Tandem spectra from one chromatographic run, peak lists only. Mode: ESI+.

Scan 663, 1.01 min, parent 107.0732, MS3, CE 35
mass	I(rel) [%]
52.083	36
57.173	32
57.801	29
83.906	32
92.050	100
107.074	67

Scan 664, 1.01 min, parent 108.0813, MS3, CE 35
mass	I(rel) [%]
107.072	93
108.081	100

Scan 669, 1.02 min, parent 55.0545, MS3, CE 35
mass	I(rel) [%]
53.039	58
55.055	100

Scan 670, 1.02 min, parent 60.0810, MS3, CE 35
mass	I(rel) [%]
56.353	5
60.081	100

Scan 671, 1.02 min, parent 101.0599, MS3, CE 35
mass	I(rel) [%]
55.054	100
59.049	26

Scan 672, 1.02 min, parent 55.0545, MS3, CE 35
mass	I(rel) [%]
53.486	100

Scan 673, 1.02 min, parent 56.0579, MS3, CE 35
mass	I(rel) [%]
52.022	85
52.299	67
52.763	100
53.888	68
54.042	81

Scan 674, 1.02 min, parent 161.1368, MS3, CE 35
mass	I(rel) [%]
70.482	91
102.063	88
107.824	82
127.251	100
148.182	100

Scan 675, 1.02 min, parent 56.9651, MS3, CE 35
mass	I(rel) [%]
50.317	9
50.487	10
50.912	10
51.072	8
52.490	11
53.182	9
53.365	10
53.938	10
54.285	9
54.478	10
56.965	100

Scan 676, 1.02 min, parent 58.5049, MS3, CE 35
mass	I(rel) [%]
50.468	43
50.484	43
50.781	38
50.931	48
51.578	42
54.486	52
55.173	42
56.212	52
56.305	47
56.965	100

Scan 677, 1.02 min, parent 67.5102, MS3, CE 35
mass	I(rel) [%]
51.595	67
51.697	65
51.741	70
52.692	66
54.044	75
56.919	62
57.432	100
57.898	67
58.669	69
61.875	74
61.883	75
65.672	72

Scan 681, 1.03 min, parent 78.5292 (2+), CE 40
mass	I(rel) [%]
50.516	18
57.034	10
58.998	34
59.521	31
65.521	13
67.021	25
76.026	17
82.014	100
85.014	43
100.025	50
103.024	30
115.024	19
126.040	12
133.035	10

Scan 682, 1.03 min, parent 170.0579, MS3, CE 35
mass	I(rel) [%]
65.393	45
148.175	100
156.443	70

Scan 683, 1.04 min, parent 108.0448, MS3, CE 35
mass	I(rel) [%]
52.904	30
53.039	100
55.018	35
57.371	31
80.050	41

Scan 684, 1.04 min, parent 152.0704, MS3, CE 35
mass	I(rel) [%]
58.999	92
67.925	92
74.553	84
76.771	90
79.316	94
79.505	83
98.935	83
111.603	93
129.359	84
140.069	85
145.695	83
146.064	100
148.167	97
148.188	99

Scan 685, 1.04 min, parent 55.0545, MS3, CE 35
mass	I(rel) [%]
54.517	77
54.599	71
55.054	100

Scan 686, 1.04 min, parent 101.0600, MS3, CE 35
mass	I(rel) [%]
50.826	11
51.187	12
55.054	100
55.517	12
56.407	12
57.956	12
59.049	16
63.850	11
66.603	14
68.867	12
76.831	12
84.695	13
90.640	12
95.758	12

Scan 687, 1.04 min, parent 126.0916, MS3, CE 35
mass	I(rel) [%]
54.739	12
64.415	12
70.993	11
98.097	28
101.518	12
113.541	13
126.091	100

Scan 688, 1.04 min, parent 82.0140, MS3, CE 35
mass	I(rel) [%]
51.283	96
51.674	77
52.500	71
52.831	100
53.270	87
57.196	83
59.732	69
65.984	74
70.725	94
72.609	88
74.017	83
74.809	100

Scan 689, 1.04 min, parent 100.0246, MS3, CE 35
mass	I(rel) [%]
57.868	85
75.679	100
93.125	88

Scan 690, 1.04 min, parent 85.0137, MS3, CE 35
mass	I(rel) [%]
56.946	100
63.525	94

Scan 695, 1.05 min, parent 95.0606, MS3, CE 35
mass	I(rel) [%]
54.034	22
68.050	22
78.034	2
95.061	100

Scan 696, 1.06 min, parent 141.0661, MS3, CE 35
mass	I(rel) [%]
95.061	95
96.068	80
97.076	9
123.056	14
141.066	100

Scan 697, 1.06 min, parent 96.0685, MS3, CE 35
mass	I(rel) [%]
54.034	97
55.042	26
68.050	100
81.045	29
96.068	53

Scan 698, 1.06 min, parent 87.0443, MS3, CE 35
mass	I(rel) [%]
86.060	9
87.044	100

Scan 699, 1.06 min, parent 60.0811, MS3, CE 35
mass	I(rel) [%]
60.081	100

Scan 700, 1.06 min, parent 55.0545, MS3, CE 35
mass	I(rel) [%]
51.638	65
52.228	72
53.040	100
53.419	68

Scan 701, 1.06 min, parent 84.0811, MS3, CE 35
mass	I(rel) [%]
55.054	8
56.050	56
67.054	4
84.081	100

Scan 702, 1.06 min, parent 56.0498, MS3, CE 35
mass	I(rel) [%]
52.539	13
53.039	12
54.251	10
56.050	100

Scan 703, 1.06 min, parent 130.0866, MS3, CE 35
mass	I(rel) [%]
71.077	10
79.964	10
84.081	100
107.421	11

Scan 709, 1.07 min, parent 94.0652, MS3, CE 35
mass	I(rel) [%]
53.039	4
65.039	2
66.047	1
67.055	3
68.090	1
78.034	3
79.042	5
92.050	1
94.065	100

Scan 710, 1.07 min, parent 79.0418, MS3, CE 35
mass	I(rel) [%]
50.015	19
51.023	72
52.031	100
53.039	7
79.042	35

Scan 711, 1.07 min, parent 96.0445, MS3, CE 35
mass	I(rel) [%]
51.023	10
78.034	72
81.986	8
96.045	100

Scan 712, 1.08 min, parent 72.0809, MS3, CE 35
mass	I(rel) [%]
55.055	5
56.050	12
57.058	15
70.065	19
72.081	100

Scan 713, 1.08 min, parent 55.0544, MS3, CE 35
mass	I(rel) [%]
55.055	100

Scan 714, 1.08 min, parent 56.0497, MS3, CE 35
mass	I(rel) [%]
56.050	100

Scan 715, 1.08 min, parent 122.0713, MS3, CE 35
mass	I(rel) [%]
54.034	26
80.050	11
81.045	100
122.071	23

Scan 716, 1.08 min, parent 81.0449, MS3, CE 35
mass	I(rel) [%]
52.019	12
54.034	100
81.045	23

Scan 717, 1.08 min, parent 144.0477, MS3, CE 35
mass	I(rel) [%]
64.808	6
99.026	9
113.030	100
126.037	49
144.048	96

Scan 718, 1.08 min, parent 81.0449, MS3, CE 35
mass	I(rel) [%]
53.985	32
54.034	100
56.556	23
56.725	25
61.366	29
61.432	24
61.490	26
64.587	26
66.396	24
66.642	29
68.193	29
72.827	24
75.717	29
78.357	24

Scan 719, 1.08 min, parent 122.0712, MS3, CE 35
mass	I(rel) [%]
71.247	100
88.022	86

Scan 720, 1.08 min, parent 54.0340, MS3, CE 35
mass	I(rel) [%]
50.706	100
51.687	78

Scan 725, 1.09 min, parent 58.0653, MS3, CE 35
mass	I(rel) [%]
56.050	4
58.065	100

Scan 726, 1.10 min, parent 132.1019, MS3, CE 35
mass	I(rel) [%]
58.065	100
59.073	89
109.329	7
132.102	50

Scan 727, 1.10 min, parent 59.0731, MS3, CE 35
mass	I(rel) [%]
56.050	100

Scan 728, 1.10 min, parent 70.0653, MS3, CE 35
mass	I(rel) [%]
53.039	1
68.050	3
70.065	100

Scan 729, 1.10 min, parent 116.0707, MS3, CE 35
mass	I(rel) [%]
65.869	35
70.066	100
71.603	29

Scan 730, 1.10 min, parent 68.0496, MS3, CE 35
mass	I(rel) [%]
66.651	11
68.050	100

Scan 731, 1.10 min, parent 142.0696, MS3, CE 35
mass	I(rel) [%]
60.277	11
71.225	11
92.976	11
96.065	86
97.072	52
98.080	12
98.097	14
103.858	12
142.068	100

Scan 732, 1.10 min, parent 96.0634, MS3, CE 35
mass	I(rel) [%]
54.034	17
55.032	4
55.037	14
68.050	13
69.053	18
79.037	2
81.044	2
96.064	100

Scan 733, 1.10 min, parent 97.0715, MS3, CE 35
mass	I(rel) [%]
54.034	70
55.032	23
55.037	73
56.045	32
68.050	55
69.053	100
81.045	19
82.049	34
95.061	40
97.072	74

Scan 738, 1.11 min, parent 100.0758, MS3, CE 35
mass	I(rel) [%]
50.428	4
55.055	7
56.050	43
72.112	4
82.065	10
100.076	100

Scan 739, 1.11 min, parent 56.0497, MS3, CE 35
mass	I(rel) [%]
51.094	6
54.494	7
56.050	100

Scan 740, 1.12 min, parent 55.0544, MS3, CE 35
mass	I(rel) [%]
50.535	100
50.828	79
50.891	86
51.626	82

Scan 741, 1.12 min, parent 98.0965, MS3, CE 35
mass	I(rel) [%]
55.055	2
56.050	4
68.050	5
70.065	52
96.081	3
98.097	100

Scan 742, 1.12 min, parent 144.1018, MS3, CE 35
mass	I(rel) [%]
58.065	28
84.081	20
85.483	2
92.006	2
98.097	8
102.055	3
113.030	8
126.037	3
144.102	100

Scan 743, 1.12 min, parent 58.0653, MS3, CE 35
mass	I(rel) [%]
51.023	30
53.039	14
58.065	100

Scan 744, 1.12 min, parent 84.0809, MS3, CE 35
mass	I(rel) [%]
56.050	86
84.081	100

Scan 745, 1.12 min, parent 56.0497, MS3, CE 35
mass	I(rel) [%]
50.861	80
51.514	92
52.371	84
52.484	100

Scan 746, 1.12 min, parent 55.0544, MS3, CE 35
mass	I(rel) [%]
51.484	100
51.489	83

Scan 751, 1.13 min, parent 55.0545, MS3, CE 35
mass	I(rel) [%]
53.039	100

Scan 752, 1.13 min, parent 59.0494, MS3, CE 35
mass	I(rel) [%]
52.764	83
54.844	78
56.356	100

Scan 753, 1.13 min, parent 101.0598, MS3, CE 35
mass	I(rel) [%]
59.152	100
78.846	74

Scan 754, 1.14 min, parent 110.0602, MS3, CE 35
mass	I(rel) [%]
55.055	4
65.039	3
67.042	7
80.050	4
82.065	11
92.050	3
94.029	1
95.036	4
97.048	1
110.060	100

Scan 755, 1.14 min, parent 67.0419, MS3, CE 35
mass	I(rel) [%]
51.023	8
53.039	15
67.042	100

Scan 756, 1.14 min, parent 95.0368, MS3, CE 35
mass	I(rel) [%]
55.018	16
66.035	12
67.042	69
68.014	18
68.026	30
75.097	11
76.018	19
95.036	100

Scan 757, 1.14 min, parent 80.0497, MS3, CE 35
mass	I(rel) [%]
53.039	15
59.120	1
73.637	1
80.050	100

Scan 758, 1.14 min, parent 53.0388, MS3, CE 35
mass	I(rel) [%]
51.024	26
53.039	100

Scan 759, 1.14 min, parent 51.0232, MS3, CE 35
mass	I(rel) [%]
51.023	100

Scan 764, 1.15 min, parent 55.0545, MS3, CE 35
mass	I(rel) [%]
51.633	51
53.039	100
55.055	82

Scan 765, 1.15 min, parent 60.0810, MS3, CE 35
mass	I(rel) [%]
54.780	5
56.400	5
57.131	6
60.081	100

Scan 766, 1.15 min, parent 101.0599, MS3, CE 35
mass	I(rel) [%]
55.054	100
59.049	23

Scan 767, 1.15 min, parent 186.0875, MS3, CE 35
mass	I(rel) [%]
54.778	57
78.789	63
88.609	56
116.201	58
148.188	98
169.619	58
178.266	100

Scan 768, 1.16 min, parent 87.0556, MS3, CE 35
mass	I(rel) [%]
52.139	89
58.029	100

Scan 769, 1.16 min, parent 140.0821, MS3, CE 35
mass	I(rel) [%]
53.413	24
69.045	100
71.061	32

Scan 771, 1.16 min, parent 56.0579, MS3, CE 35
mass	I(rel) [%]
50.784	87
51.514	100
53.808	78
54.052	92

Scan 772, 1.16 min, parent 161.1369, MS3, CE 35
mass	I(rel) [%]
52.887	64
60.081	63
146.735	70
148.193	100

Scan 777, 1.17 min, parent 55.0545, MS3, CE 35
mass	I(rel) [%]
51.039	38
53.039	67
55.055	100

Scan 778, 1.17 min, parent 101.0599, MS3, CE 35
mass	I(rel) [%]
55.054	100
58.065	9
59.049	20

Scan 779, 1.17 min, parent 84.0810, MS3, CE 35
mass	I(rel) [%]
54.721	6
55.054	9
57.412	7
68.050	27
69.058	15
74.761	7
78.106	8
84.081	100

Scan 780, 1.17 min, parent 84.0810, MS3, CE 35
mass	I(rel) [%]
55.054	9
56.050	63
67.055	4
84.081	100

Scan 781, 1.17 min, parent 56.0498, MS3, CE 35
mass	I(rel) [%]
56.050	100

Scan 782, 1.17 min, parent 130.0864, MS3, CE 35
mass	I(rel) [%]
63.180	26
64.286	29
67.322	33
84.081	100
93.564	29

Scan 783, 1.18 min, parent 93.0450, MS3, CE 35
mass	I(rel) [%]
51.801	2
66.034	28
69.050	2
93.045	100

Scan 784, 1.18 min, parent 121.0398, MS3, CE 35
mass	I(rel) [%]
66.034	18
93.045	100
121.040	37

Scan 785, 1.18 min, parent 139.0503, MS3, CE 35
mass	I(rel) [%]
50.874	44
51.417	31
93.045	52
94.280	35
121.039	100

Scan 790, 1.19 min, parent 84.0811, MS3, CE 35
mass	I(rel) [%]
55.054	9
56.050	60
67.054	4
84.081	100

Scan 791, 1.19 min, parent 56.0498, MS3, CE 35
mass	I(rel) [%]
52.171	13
52.637	15
52.815	13
53.961	13
54.480	13
56.050	100

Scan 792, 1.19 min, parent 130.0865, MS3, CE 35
mass	I(rel) [%]
84.081	100

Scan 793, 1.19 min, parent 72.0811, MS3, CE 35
mass	I(rel) [%]
53.039	1
55.054	19
56.050	12
57.058	24
70.065	18
72.081	100

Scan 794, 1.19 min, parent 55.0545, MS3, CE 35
mass	I(rel) [%]
55.054	100

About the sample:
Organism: Homo sapiens
Acquired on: Thermo Fusion Tribrid Orbitrap
Sample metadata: material: feces; extract: 80% methanol with 0.1% formic acid; treatment: defined diet; chromatography: Reversed phase; BEH C18 column (2.1 × 100 mm, 1.7 µm particle size; )
Data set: Global profiling for human feces
